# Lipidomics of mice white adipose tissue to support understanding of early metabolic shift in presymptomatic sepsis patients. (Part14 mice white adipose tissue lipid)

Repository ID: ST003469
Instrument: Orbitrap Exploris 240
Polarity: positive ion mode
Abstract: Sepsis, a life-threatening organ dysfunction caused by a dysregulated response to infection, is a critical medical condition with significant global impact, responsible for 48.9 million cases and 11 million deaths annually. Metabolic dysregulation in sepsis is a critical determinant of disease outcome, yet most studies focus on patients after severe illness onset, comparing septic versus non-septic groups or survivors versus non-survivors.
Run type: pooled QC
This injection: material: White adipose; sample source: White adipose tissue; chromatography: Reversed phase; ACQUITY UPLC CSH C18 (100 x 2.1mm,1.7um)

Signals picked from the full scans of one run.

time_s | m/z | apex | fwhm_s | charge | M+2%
588 | 920.112 | 1.0e6 | 11 | 1 | -
588 | 1164.136 | 7.0e5 | 8 | 1 | -
589 | 879.160 | 4.3e6 | 10 | 1 | 43
589 | 921.204 | 2.4e6 | 10 | - | -
589 | 908.197 | 1.3e6 | 9 | - | -
589 | 910.208 | 1.2e6 | 16 | - | -
589 | 915.116 | 8.7e6 | 10 | 1 | 74
589 | 890.283 | 8.5e6 | 10 | 1 | 69
589 | 836.616 | 4.7e6 | 12 | 1 | 18
589 | 895.095 | 1.4e6 | 8 | 1 | -
589 | 895.072 | 1.4e6 | 9 | - | -
589 | 896.070 | 1.3e6 | 8 | - | -
589 | 862.253 | 1.1e6 | 10 | 1 | 87
589 | 1194.220 | 8.6e5 | 12 | 1 | -
589 | 967.320 | 6.5e5 | 24 | - | -
590 | 901.136 | 3.9e6 | 10 | 1 | 31
590 | 899.139 | 3.6e6 | 10 | - | -
590 | 900.141 | 3.6e6 | 10 | - | -
590 | 896.300 | 1.2e6 | 11 | 1 | -
590 | 1196.219 | 1.1e6 | 12 | 1 | -
591 | 877.160 | 5.8e6 | 12 | - | -
591 | 920.203 | 2.5e6 | 10 | - | -
591 | 1085.236 | 7.1e5 | 12 | - | -
591 | 909.201 | 9.6e5 | 9 | - | -
593 | 1066.135 | 7.6e5 | 10 | 1 | -
593 | 817.214 | 3.1e6 | 10 | 1 | 28
593 | 854.249 | 9.4e5 | 24 | - | -
593 | 594.244 | 6.6e5 | 8 | - | -
594 | 582.509 | 7.4e6 | 10 | 1 | 9
594 | 1103.266 | 2.0e6 | 10 | 1 | 25
594 | 1086.245 | 1.2e6 | 14 | 1 | 103
595 | 815.214 | 4.8e6 | 9 | - | -
595 | 1100.266 | 2.9e6 | 10 | 1 | 95
595 | 1072.233 | 2.5e6 | 11 | 1 | 88
595 | 816.214 | 4.1e6 | 9 | - | -
595 | 587.465 | 3.4e6 | 9 | 1 | 8
595 | 852.250 | 3.2e6 | 78 | - | -
595 | 1065.134 | 7.0e5 | 10 | - | -
596 | 603.439 | 1.9e6 | 10 | 1 | 14
599 | 1009.204 | 7.2e5 | 6 | - | -
600 | 878.243 | 9.4e5 | 10 | 1 | -
601 | 1058.311 | 3.7e6 | 8 | 1 | 95
601 | 1031.279 | 3.3e6 | 13 | 1 | -
601 | 936.305 | 1.7e6 | 14 | 1 | 83
601 | 1045.291 | 1.6e6 | 14 | 1 | -
602 | 750.543 | 1.4e6 | 13 | 1 | -
602 | 1023.175 | 7.9e5 | 12 | 1 | 94
602 | 880.242 | 6.8e5 | 12 | 1 | -
602 | 1030.280 | 3.9e6 | 16 | - | -
602 | 1033.277 | 1.7e6 | 9 | 1 | 27
603 | 1002.247 | 7.3e6 | 10 | 1 | 86
603 | 760.238 | 5.9e6 | 12 | 1 | 55
604 | 748.586 | 1.3e6 | 12 | 1 | -
604 | 224.128 | 1.1e6 | 55 | - | -
605 | 1075.295 | 9.8e5 | 9 | 1 | -
605 | 806.078 | 7.4e5 | 8 | 2 | -
606 | 794.606 | 2.2e6 | 10 | 1 | 20
606 | 870.553 | 1.6e6 | 10 | 1 | -
606 | 726.542 | 1.2e6 | 12 | 1 | -
606 | 876.570 | 7.2e5 | 8 | - | -
606 | 412.778 | 7.1e5 | 11 | 2 | -
606 | 809.084 | 6.3e5 | 6 | - | -
607 | 968.212 | 2.2e6 | 12 | - | -
607 | 790.614 | 1.8e6 | 10 | - | -
607 | 998.248 | 7.5e5 | 7 | - | -
608 | 824.557 | 3.0e6 | 8 | 1 | 24
608 | 1074.294 | 9.4e5 | 10 | - | -
608 | 1005.166 | 5.8e6 | 10 | 1 | -
608 | 844.653 | 6.9e5 | 8 | - | -
609 | 1027.285 | 6.0e6 | 12 | 1 | 54
609 | 967.210 | 2.8e6 | 11 | - | -
609 | 786.505 | 2.7e6 | 10 | 1 | -
609 | 969.208 | 2.2e6 | 11 | 1 | 53
609 | 859.691 | 9.6e5 | 10 | - | -
609 | 875.183 | 6.6e5 | 10 | - | -
610 | 1040.300 | 5.7e6 | 12 | 1 | 93
610 | 1010.251 | 2.4e6 | 5 | 1 | -
610 | 688.526 | 1.2e6 | 10 | 1 | -
610 | 1000.257 | 1.2e6 | 10 | 1 | -
610 | 999.254 | 1.1e6 | 6 | - | -
610 | 805.575 | 8.1e5 | 6 | - | -
610 | 360.363 | 7.5e5 | 50 | - | -
610 | 818.606 | 6.9e5 | 10 | 1 | -
610 | 1007.164 | 5.2e6 | 10 | 1 | -
610 | 991.183 | 2.4e6 | 11 | 1 | 47
610 | 990.188 | 2.0e6 | 11 | - | -
610 | 989.182 | 1.2e6 | 5 | - | -
611 | 1026.284 | 5.9e6 | 12 | - | -
612 | 740.519 | 7.3e5 | 9 | 1 | -
612 | 1194.219 | 6.2e5 | 12 | 1 | -
612 | 1256.188 | 7.3e5 | 34 | 1 | -
613 | 679.470 | 1.6e6 | 8 | - | -
613 | 658.541 | 5.3e6 | 9 | 1 | 12
613 | 663.496 | 2.4e6 | 8 | 1 | 14
613 | 1065.133 | 8.9e5 | 8 | - | -
614 | 591.499 | 2.0e6 | 9 | 1 | -
615 | 636.556 | 8.1e6 | 6 | 1 | 8
615 | 1074.233 | 7.8e6 | 7 | - | -
615 | 1072.234 | 7.7e6 | 9 | - | -
615 | 1203.971 | 4.0e6 | 7 | 1 | 34
